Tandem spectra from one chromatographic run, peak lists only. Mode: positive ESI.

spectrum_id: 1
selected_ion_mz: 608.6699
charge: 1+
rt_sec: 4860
m_z: [296.375, 352.476, 590.848, 591.817]
rel_int: [1651, 2453, 10000, 3637]

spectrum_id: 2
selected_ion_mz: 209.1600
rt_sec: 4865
m_z: [112.110, 135.164, 138.060, 139.084, 148.983, 149.840, 151.086, 152.090, 153.138, 163.145, 166.184, 166.984, 190.992, 192.026]
rel_int: [388, 337, 279, 306, 9243, 334, 540, 2661, 311, 295, 352, 4971, 10000, 1000]

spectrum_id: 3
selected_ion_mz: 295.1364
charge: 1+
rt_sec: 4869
m_z: [138.160, 140.144, 141.146, 178.217, 183.231, 196.195, 197.090, 220.267, 235.148, 237.133, 239.213, 252.230, 277.348, 278.347]
rel_int: [982, 1930, 1005, 1936, 999, 5806, 1072, 1311, 1466, 1738, 1048, 1064, 10000, 7412]

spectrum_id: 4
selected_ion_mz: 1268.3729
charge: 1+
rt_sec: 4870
m_z: [708.931, 1016.711, 1099.023, 1134.393, 1184.576, 1209.465, 1210.189, 1211.594, 1213.483, 1237.656, 1241.416, 1251.574, 1252.613, 1261.122]
rel_int: [1415, 1061, 824, 868, 971, 1549, 1254, 1508, 936, 858, 966, 2957, 10000, 2246]

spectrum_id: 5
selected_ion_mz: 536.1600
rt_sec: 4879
m_z: [149.045, 167.055, 221.084, 223.064, 281.051, 299.062, 320.919, 322.914, 344.976, 358.844, 359.028, 415.036, 417.857, 476.870]
rel_int: [5118, 1985, 940, 823, 4941, 10000, 1284, 578, 2618, 1217, 1273, 2576, 4303, 2266]

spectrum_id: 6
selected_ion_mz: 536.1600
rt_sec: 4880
m_z: [281.054, 476.753, 503.169, 517.684, 519.140, 519.881]
rel_int: [2402, 381, 3960, 637, 10000, 364]

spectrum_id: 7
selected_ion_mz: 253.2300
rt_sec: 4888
m_z: [138.104, 139.115, 140.089, 141.097, 153.149, 154.091, 178.219, 180.146, 181.152, 195.193, 196.176, 211.087, 235.197, 236.179]
rel_int: [4023, 1927, 1031, 1432, 2168, 1703, 892, 4370, 10000, 1129, 5986, 1375, 7876, 3923]

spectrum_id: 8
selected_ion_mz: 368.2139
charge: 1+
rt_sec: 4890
m_z: [132.106, 132.980, 283.032, 308.300, 309.274, 310.227, 350.424, 351.363]
rel_int: [10000, 349, 215, 397, 217, 285, 1436, 776]

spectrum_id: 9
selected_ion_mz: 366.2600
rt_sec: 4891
m_z: [254.298, 281.139, 282.184, 306.193, 307.307, 308.174, 309.233, 322.239, 324.238, 330.277, 338.392, 347.658, 348.332, 349.324]
rel_int: [927, 1378, 985, 4434, 2305, 1700, 1744, 991, 1628, 952, 892, 1245, 10000, 3672]

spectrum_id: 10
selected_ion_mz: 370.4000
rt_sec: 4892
m_z: [132.146, 227.177, 282.325, 285.082, 311.347, 312.202, 325.187, 328.374, 329.209, 342.302, 352.394, 353.240, 354.028, 362.300]
rel_int: [337, 335, 325, 640, 270, 697, 279, 497, 962, 285, 10000, 2579, 337, 359]

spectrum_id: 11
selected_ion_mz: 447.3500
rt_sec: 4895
m_z: [85.107, 141.133, 149.037, 235.221, 289.169, 307.264, 387.240, 388.295, 389.265, 401.327, 403.285, 411.476, 429.435, 431.182]
rel_int: [1818, 6675, 485, 368, 10000, 2913, 1389, 348, 598, 486, 383, 401, 3823, 2766]

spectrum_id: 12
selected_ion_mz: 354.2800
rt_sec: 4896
m_z: [103.060, 118.079, 175.065, 296.238, 336.413, 337.229]
rel_int: [10000, 3364, 6436, 218, 944, 3210]

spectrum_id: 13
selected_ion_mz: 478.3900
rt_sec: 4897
m_z: [102.128, 107.966, 109.101, 123.117, 167.994, 223.885, 304.904, 322.915, 360.839, 394.844, 418.858, 419.852, 436.853, 437.860]
rel_int: [949, 256, 293, 237, 820, 250, 1471, 3474, 2454, 253, 847, 10000, 266, 348]

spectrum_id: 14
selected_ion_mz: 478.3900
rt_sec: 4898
m_z: [393.141, 394.209, 417.483, 418.316, 419.267, 420.267, 421.293, 433.464, 434.333, 442.381, 443.361, 459.470, 460.432, 461.369]
rel_int: [1339, 825, 1279, 3206, 1802, 2372, 859, 3059, 624, 1076, 883, 2059, 10000, 4116]

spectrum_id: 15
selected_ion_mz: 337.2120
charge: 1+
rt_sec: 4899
m_z: [177.172, 179.054, 193.228, 196.234, 219.240, 261.274, 265.199, 275.221, 277.288, 279.174, 295.213, 301.256, 319.280, 320.193]
rel_int: [840, 1155, 612, 600, 529, 811, 827, 593, 3044, 1528, 1086, 667, 10000, 2347]

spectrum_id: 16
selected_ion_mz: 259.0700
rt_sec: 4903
m_z: [162.069, 175.177, 177.088, 185.100, 187.129, 199.219, 200.172, 202.205, 203.166, 215.214, 229.238, 231.193, 241.168, 242.126]
rel_int: [10000, 1010, 740, 9292, 894, 3838, 2063, 3313, 2563, 1054, 1724, 1973, 5630, 3398]

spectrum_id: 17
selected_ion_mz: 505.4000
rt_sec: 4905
m_z: [364.401, 417.384, 420.038, 421.045, 445.165, 446.204, 447.230, 449.489, 469.472, 470.335, 477.451, 487.468, 488.378, 497.167]
rel_int: [794, 1285, 1041, 1287, 1603, 826, 1472, 977, 1121, 714, 782, 10000, 1880, 1390]

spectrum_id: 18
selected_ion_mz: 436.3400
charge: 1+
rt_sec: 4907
m_z: [179.058, 180.028, 351.210, 374.252, 376.205, 378.079, 378.936, 389.688, 390.744, 391.387, 394.336, 418.479, 419.410, 427.961]
rel_int: [431, 333, 379, 428, 576, 881, 252, 301, 1036, 10000, 428, 2542, 1052, 426]

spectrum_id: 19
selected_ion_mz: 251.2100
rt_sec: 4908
m_z: [124.149, 134.087, 138.135, 139.129, 153.170, 154.117, 179.177, 180.147, 191.155, 192.218, 193.139, 194.166, 233.200, 234.174]
rel_int: [1338, 408, 478, 979, 840, 10000, 1682, 676, 1346, 329, 823, 2218, 2394, 1707]

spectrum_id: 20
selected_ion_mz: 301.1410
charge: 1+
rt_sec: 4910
m_z: [125.081, 171.162, 179.103, 198.200, 199.189, 222.963, 240.287, 241.145, 242.193, 244.244, 245.285, 259.136, 265.146, 283.294]
rel_int: [700, 1010, 1323, 1928, 1609, 1145, 4091, 6134, 964, 2582, 1629, 2199, 906, 10000]

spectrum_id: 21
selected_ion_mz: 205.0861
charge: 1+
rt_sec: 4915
m_z: [103.053, 104.031, 105.015, 122.904, 131.096, 145.112, 149.107, 160.113, 162.073, 163.048, 164.067, 177.193, 187.220, 190.215]
rel_int: [803, 563, 1361, 747, 734, 1666, 10000, 478, 562, 7344, 3174, 1973, 3840, 773]

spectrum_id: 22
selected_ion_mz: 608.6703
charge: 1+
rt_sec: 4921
m_z: [296.333, 353.393, 590.786, 591.755]
rel_int: [1949, 484, 10000, 3661]

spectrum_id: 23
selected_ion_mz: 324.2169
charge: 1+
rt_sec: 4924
m_z: [118.136, 210.259, 225.085, 226.140, 239.201, 252.300, 264.255, 265.169, 279.154, 282.238, 288.319, 305.303, 306.315, 307.222]
rel_int: [811, 753, 1093, 657, 1100, 752, 5586, 723, 10000, 1335, 532, 1288, 4092, 2358]

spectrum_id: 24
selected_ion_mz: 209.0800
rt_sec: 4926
m_z: [111.133, 112.121, 113.117, 137.171, 139.124, 149.003, 151.075, 152.093, 153.145, 163.147, 166.925, 167.940, 191.048, 192.092]
rel_int: [394, 357, 247, 444, 281, 9185, 980, 2439, 258, 383, 5605, 439, 10000, 1205]

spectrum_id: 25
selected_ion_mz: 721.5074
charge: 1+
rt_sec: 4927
m_z: [173.823, 184.073, 185.077, 291.686, 299.236, 300.781, 360.660, 371.746, 395.953, 418.412, 426.138, 473.412, 595.339, 708.528]
rel_int: [269, 10000, 584, 266, 258, 329, 274, 279, 294, 278, 315, 276, 417, 272]

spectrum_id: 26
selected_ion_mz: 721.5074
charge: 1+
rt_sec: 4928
m_z: [184.094, 465.423, 533.472, 578.779, 580.847, 595.503, 636.110, 661.621, 663.401, 675.743, 685.829, 702.667, 703.739, 704.783]
rel_int: [3590, 2332, 2034, 1713, 2689, 6191, 2599, 5396, 3335, 1591, 2435, 5008, 10000, 5307]

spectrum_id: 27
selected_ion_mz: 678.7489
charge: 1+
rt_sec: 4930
m_z: [505.402, 593.413, 606.549, 618.685, 619.665, 620.668, 621.334, 623.631, 636.460, 642.975, 643.706, 660.939, 661.679, 662.561]
rel_int: [211, 334, 204, 725, 228, 607, 321, 210, 204, 214, 326, 10000, 5588, 975]

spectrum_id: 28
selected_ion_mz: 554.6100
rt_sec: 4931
m_z: [283.319, 296.331, 297.335, 298.338, 300.326, 301.329, 535.600, 536.604, 554.615]
rel_int: [160, 2952, 3949, 601, 315, 423, 1781, 635, 10000]

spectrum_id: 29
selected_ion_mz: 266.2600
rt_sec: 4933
m_z: [126.162, 140.151, 141.158, 151.174, 152.185, 154.187, 155.190, 166.184, 167.205, 206.243, 209.221, 224.223, 248.188, 249.268]
rel_int: [595, 2202, 508, 1653, 2428, 3164, 415, 6958, 9160, 783, 10000, 321, 2812, 1124]

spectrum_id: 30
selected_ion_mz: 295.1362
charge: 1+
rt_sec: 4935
m_z: [138.153, 140.177, 141.174, 178.209, 180.149, 183.095, 195.107, 220.217, 235.144, 237.240, 238.261, 252.147, 277.296, 278.258]
rel_int: [634, 2354, 721, 658, 2284, 587, 1957, 639, 972, 1560, 10000, 466, 5708, 3745]

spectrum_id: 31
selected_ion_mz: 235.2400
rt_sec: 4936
m_z: [118.124, 132.110, 136.177, 138.169, 153.184, 175.169, 178.172, 192.227, 193.055, 217.247, 218.164]
rel_int: [10000, 762, 306, 1345, 454, 607, 1265, 227, 1152, 1057, 385]

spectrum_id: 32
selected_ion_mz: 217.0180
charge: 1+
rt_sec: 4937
m_z: [140.080, 141.185, 147.039, 157.161, 158.109, 173.140, 175.222, 176.084, 181.046, 184.885, 188.114, 198.218, 199.256, 200.226]
rel_int: [360, 361, 394, 10000, 1766, 2971, 1331, 2993, 614, 534, 808, 872, 3740, 716]

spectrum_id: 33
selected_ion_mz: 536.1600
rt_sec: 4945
m_z: [149.045, 167.055, 221.084, 223.063, 281.051, 299.062, 320.919, 341.017, 344.976, 359.028, 415.036, 417.857, 476.870, 503.108]
rel_int: [4362, 1535, 987, 981, 5526, 10000, 945, 651, 1366, 1645, 5283, 2435, 5264, 909]

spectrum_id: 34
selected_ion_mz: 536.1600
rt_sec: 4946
m_z: [281.096, 475.968, 476.993, 503.188, 517.630, 519.166]
rel_int: [2495, 216, 288, 3459, 543, 10000]

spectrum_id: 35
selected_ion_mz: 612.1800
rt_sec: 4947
m_z: [149.045, 221.084, 239.095, 281.051, 285.009, 286.010, 287.007, 299.061, 301.058, 355.070, 356.070, 357.067, 402.982, 593.670]
rel_int: [3241, 4261, 2389, 1579, 5280, 2148, 3740, 2296, 2008, 6159, 4452, 10000, 1592, 1650]

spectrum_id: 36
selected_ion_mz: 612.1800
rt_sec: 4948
m_z: [221.041, 281.091, 283.103, 355.097, 356.119, 357.100, 373.042, 527.361, 554.651, 568.151, 579.145, 593.769, 594.684, 595.422]
rel_int: [500, 478, 872, 5869, 4160, 10000, 629, 406, 322, 321, 679, 1703, 1464, 1282]

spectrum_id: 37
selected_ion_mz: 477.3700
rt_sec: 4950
m_z: [179.216, 389.427, 417.356, 418.262, 419.486, 420.421, 421.482, 435.379, 436.268, 441.436, 442.322, 459.489, 460.413, 461.419]
rel_int: [500, 660, 1704, 745, 3430, 626, 544, 693, 598, 775, 668, 10000, 6069, 710]

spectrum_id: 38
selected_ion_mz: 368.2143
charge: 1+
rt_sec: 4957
m_z: [132.136, 132.847, 308.223, 309.216, 349.701, 350.385, 351.328]
rel_int: [10000, 300, 488, 261, 255, 1434, 740]

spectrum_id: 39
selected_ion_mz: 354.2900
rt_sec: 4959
m_z: [103.078, 118.102, 175.092, 336.403, 337.283]
rel_int: [10000, 3098, 5967, 1019, 3418]

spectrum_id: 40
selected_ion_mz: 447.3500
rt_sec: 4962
m_z: [99.133, 141.069, 148.939, 235.169, 287.832, 289.204, 307.144, 329.227, 362.232, 387.199, 389.344, 429.356, 430.387, 431.101]
rel_int: [1687, 7476, 882, 510, 676, 10000, 3491, 253, 278, 724, 553, 3186, 758, 2910]

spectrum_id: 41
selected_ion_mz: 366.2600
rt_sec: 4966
m_z: [154.118, 289.313, 291.241, 294.347, 296.372, 306.275, 307.169, 308.307, 309.150, 322.343, 324.377, 331.168, 348.394, 349.273]
rel_int: [3079, 1026, 926, 1129, 930, 3672, 888, 2375, 1189, 899, 1748, 1487, 10000, 6436]

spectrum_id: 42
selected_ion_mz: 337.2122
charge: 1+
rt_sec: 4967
m_z: [237.192, 249.297, 253.168, 265.284, 277.262, 278.344, 279.178, 280.286, 291.324, 295.313, 301.338, 309.234, 319.300, 320.355]
rel_int: [890, 688, 850, 727, 4292, 971, 1978, 1760, 828, 1337, 1394, 884, 10000, 2219]

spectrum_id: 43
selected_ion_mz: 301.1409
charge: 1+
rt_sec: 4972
m_z: [109.072, 158.896, 179.024, 227.252, 231.192, 241.207, 242.106, 243.132, 244.228, 256.320, 265.215, 273.222, 283.249, 284.333]
rel_int: [776, 734, 1930, 939, 2063, 3943, 1394, 1146, 2755, 1476, 987, 1328, 10000, 5179]

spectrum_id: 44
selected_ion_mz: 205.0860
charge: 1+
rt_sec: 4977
m_z: [95.110, 104.106, 111.138, 128.986, 130.127, 134.971, 144.970, 146.965, 149.020, 159.171, 163.083, 163.907, 187.219, 188.140]
rel_int: [332, 537, 850, 413, 643, 590, 292, 363, 10000, 348, 7300, 1870, 1609, 1147]

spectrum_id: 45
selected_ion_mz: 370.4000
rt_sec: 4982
m_z: [132.105, 133.130, 195.213, 268.222, 285.232, 289.072, 307.243, 310.192, 312.203, 327.206, 328.392, 329.148, 352.378, 353.323]
rel_int: [516, 503, 372, 417, 533, 463, 545, 1938, 1042, 440, 535, 860, 10000, 3278]

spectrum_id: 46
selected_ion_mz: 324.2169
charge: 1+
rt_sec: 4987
m_z: [168.218, 222.188, 225.188, 238.923, 249.276, 263.327, 264.324, 265.190, 279.142, 280.325, 281.334, 282.218, 306.299, 307.339]
rel_int: [861, 738, 707, 2201, 851, 759, 7974, 1541, 9561, 886, 1167, 2445, 10000, 4375]

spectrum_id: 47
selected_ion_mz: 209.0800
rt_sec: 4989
m_z: [109.073, 113.135, 135.097, 138.124, 148.990, 149.910, 151.179, 152.190, 166.183, 167.044, 167.956, 173.164, 191.047, 191.981]
rel_int: [333, 259, 278, 545, 7427, 570, 1067, 2277, 425, 3801, 289, 221, 10000, 674]

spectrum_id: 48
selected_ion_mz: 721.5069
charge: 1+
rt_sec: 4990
m_z: [176.800, 184.073, 185.077, 185.921, 380.379, 469.193, 487.737, 529.854]
rel_int: [299, 10000, 762, 235, 315, 480, 272, 265]

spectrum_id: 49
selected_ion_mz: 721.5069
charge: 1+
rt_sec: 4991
m_z: [184.061, 537.581, 578.594, 595.469, 597.586, 636.072, 636.924, 661.597, 662.545, 663.467, 677.420, 702.826, 703.656, 704.667]
rel_int: [4666, 1836, 1925, 4636, 2700, 2519, 2000, 4312, 3675, 4175, 2339, 4893, 10000, 6026]

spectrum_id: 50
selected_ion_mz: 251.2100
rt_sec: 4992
m_z: [124.087, 138.076, 139.074, 153.151, 154.112, 154.898, 179.173, 180.216, 191.132, 193.217, 194.195, 209.258, 233.198, 234.179]
rel_int: [1526, 581, 1161, 1160, 10000, 518, 1528, 812, 1663, 1086, 2947, 573, 3499, 1884]

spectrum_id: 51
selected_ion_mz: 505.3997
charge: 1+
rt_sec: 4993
m_z: [179.158, 417.414, 420.236, 421.111, 443.542, 447.403, 460.457, 461.323, 463.162, 469.390, 477.512, 487.409, 488.530, 496.796]
rel_int: [877, 1135, 1871, 1030, 1109, 2793, 983, 990, 1598, 1226, 944, 10000, 2926, 2884]

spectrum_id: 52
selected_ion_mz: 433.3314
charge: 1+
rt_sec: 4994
m_z: [275.113, 289.261, 322.889, 324.919, 335.249, 349.195, 374.226, 375.403, 376.194, 377.247, 391.725, 399.351, 416.302, 417.337]
rel_int: [2249, 2893, 3391, 1981, 2087, 3025, 3440, 2554, 6079, 1633, 1566, 2188, 10000, 9546]

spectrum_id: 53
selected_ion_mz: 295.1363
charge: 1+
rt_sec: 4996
m_z: [138.158, 156.173, 180.164, 196.183, 223.258, 235.280, 236.187, 237.221, 238.294, 249.220, 253.166, 259.213, 277.271, 278.268]
rel_int: [498, 338, 2793, 2769, 540, 1143, 664, 669, 10000, 434, 536, 510, 7466, 4463]

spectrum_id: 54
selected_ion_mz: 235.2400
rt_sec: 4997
m_z: [118.154, 136.094, 138.137, 153.188, 175.204, 178.194, 193.047, 218.210]
rel_int: [10000, 362, 1622, 361, 549, 1422, 1132, 385]

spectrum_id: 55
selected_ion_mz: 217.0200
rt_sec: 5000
m_z: [147.153, 155.158, 157.150, 158.111, 161.177, 171.190, 173.221, 175.216, 176.065, 176.816, 181.106, 198.202, 199.256, 200.165]
rel_int: [1559, 997, 10000, 5981, 2042, 1484, 4819, 1553, 4106, 951, 955, 1846, 8647, 2131]

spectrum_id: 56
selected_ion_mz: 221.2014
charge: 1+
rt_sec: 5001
m_z: [123.142, 124.141, 135.135, 136.166, 138.047, 150.137, 161.068, 164.140, 165.113, 178.169, 179.156, 193.199, 203.187, 204.160]
rel_int: [504, 3584, 549, 1812, 10000, 820, 2529, 8188, 583, 2861, 1010, 734, 4761, 2162]

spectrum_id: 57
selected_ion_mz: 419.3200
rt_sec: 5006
m_z: [100.078, 109.101, 125.106, 149.023, 163.152, 184.913, 259.827, 270.937, 272.001, 318.967, 359.830, 360.838, 361.015]
rel_int: [207, 227, 258, 5405, 221, 268, 205, 200, 227, 302, 381, 10000, 309]

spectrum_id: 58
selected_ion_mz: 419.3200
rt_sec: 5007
m_z: [127.082, 149.132, 275.127, 289.228, 293.174, 334.316, 359.141, 360.214, 361.181, 363.355, 373.385, 377.326, 401.320, 402.293]
rel_int: [4417, 1487, 10000, 327, 2678, 303, 1273, 275, 677, 555, 278, 285, 2411, 762]

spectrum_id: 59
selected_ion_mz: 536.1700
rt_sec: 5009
m_z: [149.045, 167.055, 221.084, 223.064, 239.095, 281.051, 299.062, 320.919, 344.976, 358.844, 359.028, 415.036, 417.857, 476.870]
rel_int: [5753, 2187, 1036, 939, 738, 5613, 10000, 1375, 2854, 1357, 1459, 3175, 4886, 2640]

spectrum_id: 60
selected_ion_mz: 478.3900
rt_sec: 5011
m_z: [393.227, 394.049, 415.249, 418.328, 419.370, 420.312, 421.123, 433.436, 434.215, 442.305, 459.838, 460.563, 461.453, 462.277]
rel_int: [2405, 1091, 1167, 2829, 4832, 2448, 3064, 4795, 1481, 1496, 2399, 10000, 6772, 1472]

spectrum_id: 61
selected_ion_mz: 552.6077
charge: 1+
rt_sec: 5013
m_z: [296.355, 297.332, 534.739, 535.710]
rel_int: [6033, 603, 10000, 3457]

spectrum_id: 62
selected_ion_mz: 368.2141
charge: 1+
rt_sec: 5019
m_z: [132.170, 283.355, 308.119, 310.257, 324.318, 340.386, 350.322, 351.327]
rel_int: [10000, 269, 610, 405, 220, 266, 1761, 560]

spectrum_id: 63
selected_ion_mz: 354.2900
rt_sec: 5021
m_z: [103.080, 118.135, 175.109, 294.274, 296.343, 337.309]
rel_int: [10000, 3362, 6055, 312, 220, 3435]

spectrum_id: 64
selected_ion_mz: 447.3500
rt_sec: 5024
m_z: [99.121, 141.098, 149.115, 235.196, 289.129, 307.224, 354.955, 362.182, 387.315, 389.329, 411.322, 429.486, 430.364, 431.135]
rel_int: [1609, 6025, 541, 822, 10000, 3223, 218, 505, 498, 771, 295, 2483, 1017, 2786]

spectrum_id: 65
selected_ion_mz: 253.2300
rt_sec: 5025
m_z: [138.081, 139.116, 140.140, 141.158, 153.065, 154.102, 178.086, 180.150, 181.181, 195.115, 196.162, 211.065, 235.228, 236.181]
rel_int: [3728, 1677, 1210, 1144, 1658, 2267, 1384, 4124, 10000, 1111, 6138, 988, 8408, 3831]

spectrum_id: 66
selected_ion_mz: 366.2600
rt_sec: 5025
m_z: [132.837, 154.120, 162.014, 167.088, 183.092, 209.164, 265.991, 268.264, 268.301, 281.116, 340.333]
rel_int: [1898, 10000, 2091, 1651, 1715, 1730, 1727, 2610, 2948, 2364, 1587]

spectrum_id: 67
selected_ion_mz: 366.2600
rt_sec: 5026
m_z: [154.097, 254.284, 281.232, 289.183, 306.182, 307.150, 308.218, 309.125, 320.222, 324.284, 330.144, 337.695, 348.342, 349.251]
rel_int: [5347, 1606, 1567, 1208, 3484, 1532, 2832, 1175, 1092, 1225, 1197, 1199, 10000, 7612]

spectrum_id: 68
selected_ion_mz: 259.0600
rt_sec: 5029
m_z: [129.029, 162.127, 185.130, 199.147, 200.118, 202.170, 203.232, 215.241, 216.235, 217.143, 229.065, 240.218, 241.143, 242.172]
rel_int: [1537, 10000, 6909, 4668, 2025, 2467, 2460, 1404, 2279, 2228, 2515, 1238, 4917, 2345]

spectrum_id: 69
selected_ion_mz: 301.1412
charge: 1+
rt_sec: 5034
m_z: [169.046, 178.983, 189.239, 196.197, 202.158, 218.081, 223.166, 228.154, 231.069, 244.283, 268.285, 273.229, 283.248, 284.258]
rel_int: [724, 2016, 676, 610, 1136, 1100, 1199, 613, 709, 3418, 2314, 2089, 10000, 2504]

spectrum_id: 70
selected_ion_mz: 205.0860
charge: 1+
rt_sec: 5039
m_z: [87.115, 104.140, 121.113, 146.974, 148.188, 148.984, 159.196, 161.191, 162.211, 163.023, 163.997, 177.220, 187.188, 188.040]
rel_int: [605, 1451, 1586, 2632, 1730, 10000, 502, 1309, 703, 9712, 6523, 2365, 2952, 3318]

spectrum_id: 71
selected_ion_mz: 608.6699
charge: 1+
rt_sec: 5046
m_z: [296.321, 352.417, 590.808, 591.788]
rel_int: [1908, 2528, 10000, 3755]

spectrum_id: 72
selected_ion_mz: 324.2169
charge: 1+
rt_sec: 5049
m_z: [118.090, 181.128, 222.206, 225.236, 239.163, 264.240, 265.163, 267.181, 279.175, 282.261, 289.255, 305.223, 306.331, 307.357]
rel_int: [1174, 867, 790, 931, 1487, 7979, 1724, 1770, 10000, 1578, 1060, 1646, 8374, 4724]

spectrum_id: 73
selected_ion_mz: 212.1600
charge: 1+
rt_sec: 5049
m_z: [97.079, 112.142, 113.126, 114.146, 125.983, 139.137, 151.094, 152.123, 153.118, 154.150, 166.195, 170.176, 176.132, 195.182]
rel_int: [917, 916, 3267, 3350, 4167, 4294, 552, 3733, 5947, 10000, 1458, 2839, 482, 2489]

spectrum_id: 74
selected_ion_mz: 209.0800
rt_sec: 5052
m_z: [149.013, 149.865, 152.177, 167.098, 168.069, 181.198, 191.111, 192.142]
rel_int: [8413, 490, 2607, 4087, 333, 339, 10000, 1104]

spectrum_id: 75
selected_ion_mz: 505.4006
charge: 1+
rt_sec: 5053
m_z: [281.302, 374.208, 379.299, 420.088, 421.005, 444.859, 447.350, 459.661, 461.509, 463.325, 469.475, 487.510, 488.495, 496.983]
rel_int: [853, 787, 806, 1224, 1368, 952, 2979, 1094, 1224, 953, 1484, 10000, 1476, 1625]

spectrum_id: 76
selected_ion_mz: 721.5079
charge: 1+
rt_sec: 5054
m_z: [184.072, 580.766, 595.357, 596.449, 597.622, 636.491, 661.334, 662.468, 663.315, 664.116, 685.854, 702.968, 703.800, 704.740]
rel_int: [3622, 1758, 4067, 1362, 1768, 2356, 3894, 2927, 2361, 1535, 1288, 6079, 10000, 5485]

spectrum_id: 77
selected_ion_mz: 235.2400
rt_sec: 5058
m_z: [118.142, 132.135, 136.075, 138.095, 175.103, 178.226, 193.125, 217.175, 218.161]
rel_int: [10000, 806, 320, 1327, 543, 1398, 1169, 875, 201]

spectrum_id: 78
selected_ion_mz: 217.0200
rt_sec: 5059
m_z: [115.129, 133.017, 155.160, 156.070, 157.148, 158.035, 173.135, 175.130, 175.983, 185.075, 189.182, 198.242, 199.103, 200.147]
rel_int: [654, 731, 1052, 1403, 10000, 2585, 1681, 1880, 2522, 736, 853, 1428, 5957, 743]

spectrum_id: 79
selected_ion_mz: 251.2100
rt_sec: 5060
m_z: [124.143, 139.099, 153.142, 154.162, 175.108, 179.210, 191.183, 193.222, 194.173, 209.184, 215.272, 223.129, 233.205, 234.214]
rel_int: [1709, 1249, 1215, 10000, 603, 1450, 1552, 437, 2295, 566, 368, 367, 3552, 1354]

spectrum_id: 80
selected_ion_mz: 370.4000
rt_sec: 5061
m_z: [134.175, 227.121, 254.115, 285.052, 310.227, 312.082, 324.253, 325.253, 328.169, 329.105, 334.339, 352.397, 353.264, 362.172]
rel_int: [549, 388, 445, 1639, 2028, 1022, 408, 367, 619, 1228, 618, 10000, 2729, 881]

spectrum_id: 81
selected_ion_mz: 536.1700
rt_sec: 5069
m_z: [149.045, 167.055, 221.084, 223.064, 281.051, 299.062, 320.919, 344.976, 359.028, 415.036, 417.857, 451.863, 476.870, 503.107]
rel_int: [3909, 1522, 986, 949, 5444, 10000, 966, 1338, 1497, 5273, 2698, 709, 5752, 794]

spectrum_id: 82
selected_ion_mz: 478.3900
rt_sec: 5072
m_z: [97.101, 102.128, 107.967, 167.994, 263.902, 304.904, 322.915, 360.838, 418.856, 419.852, 436.854, 437.862]
rel_int: [215, 702, 207, 425, 414, 1576, 2927, 3083, 748, 10000, 266, 334]

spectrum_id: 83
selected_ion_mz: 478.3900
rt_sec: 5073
m_z: [393.076, 393.833, 415.385, 418.328, 419.507, 420.379, 432.508, 433.404, 436.448, 442.475, 443.331, 459.716, 460.452, 461.492]
rel_int: [1832, 1588, 1518, 2789, 2096, 1821, 1159, 6307, 1701, 1978, 2206, 2515, 10000, 7175]

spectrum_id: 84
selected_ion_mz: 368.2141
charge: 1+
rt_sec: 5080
m_z: [132.129, 283.198, 308.230, 350.328, 351.374]
rel_int: [10000, 331, 418, 1240, 311]

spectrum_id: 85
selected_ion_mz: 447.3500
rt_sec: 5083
m_z: [95.086, 119.083, 121.130, 126.830, 131.894, 149.023, 173.792, 193.245, 212.137, 232.966, 235.142, 431.796]
rel_int: [784, 552, 514, 468, 565, 10000, 575, 561, 665, 538, 801, 492]

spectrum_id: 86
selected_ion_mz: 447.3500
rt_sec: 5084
m_z: [85.091, 99.118, 141.099, 149.039, 275.232, 289.220, 307.254, 363.223, 375.339, 387.388, 389.243, 429.346, 430.237, 431.164]
rel_int: [2455, 2291, 7368, 570, 381, 10000, 3677, 415, 347, 602, 665, 3726, 915, 3809]

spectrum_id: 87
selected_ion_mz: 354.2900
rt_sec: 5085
m_z: [103.031, 118.098, 175.072, 294.286, 296.266, 335.654, 336.382, 337.252]
rel_int: [10000, 4146, 6914, 249, 206, 247, 1086, 3865]

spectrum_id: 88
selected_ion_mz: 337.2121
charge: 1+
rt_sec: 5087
m_z: [179.105, 235.121, 237.121, 238.148, 249.221, 253.302, 262.275, 265.288, 277.274, 278.102, 279.215, 301.322, 319.265, 320.201]
rel_int: [1965, 829, 656, 919, 638, 792, 591, 1337, 3462, 630, 1387, 740, 10000, 2067]

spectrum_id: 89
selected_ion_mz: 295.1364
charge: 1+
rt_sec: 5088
m_z: [138.102, 140.187, 180.224, 181.221, 183.232, 195.224, 196.244, 207.138, 220.227, 235.018, 237.212, 238.236, 277.203, 278.253]
rel_int: [884, 1209, 2634, 2488, 512, 1274, 3713, 443, 878, 1903, 1339, 10000, 7705, 4871]

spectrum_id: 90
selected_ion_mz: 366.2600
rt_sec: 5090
m_z: [154.157, 166.068, 212.220, 281.137, 294.278, 306.107, 307.161, 308.098, 309.224, 323.346, 324.266, 338.359, 348.353, 349.292]
rel_int: [3374, 934, 1161, 850, 1331, 3618, 1737, 1412, 1505, 1284, 1204, 1187, 10000, 5273]

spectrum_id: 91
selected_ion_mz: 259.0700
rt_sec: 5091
m_z: [158.148, 162.190, 175.227, 185.102, 198.230, 199.215, 200.223, 203.248, 217.196, 218.161, 229.099, 240.249, 241.254, 242.191]
rel_int: [834, 10000, 917, 9658, 4202, 7666, 1091, 1753, 2334, 990, 2109, 1688, 7871, 2908]

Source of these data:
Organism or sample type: Homo sapiens
Instrument: LTQ Orbitrap Velos
Study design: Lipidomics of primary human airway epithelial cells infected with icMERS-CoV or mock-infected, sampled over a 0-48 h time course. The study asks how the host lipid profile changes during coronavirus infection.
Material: primary human airway epithelial cells
Method: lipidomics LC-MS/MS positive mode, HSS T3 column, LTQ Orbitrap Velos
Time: 0 h
Treatment: mock infection
Title: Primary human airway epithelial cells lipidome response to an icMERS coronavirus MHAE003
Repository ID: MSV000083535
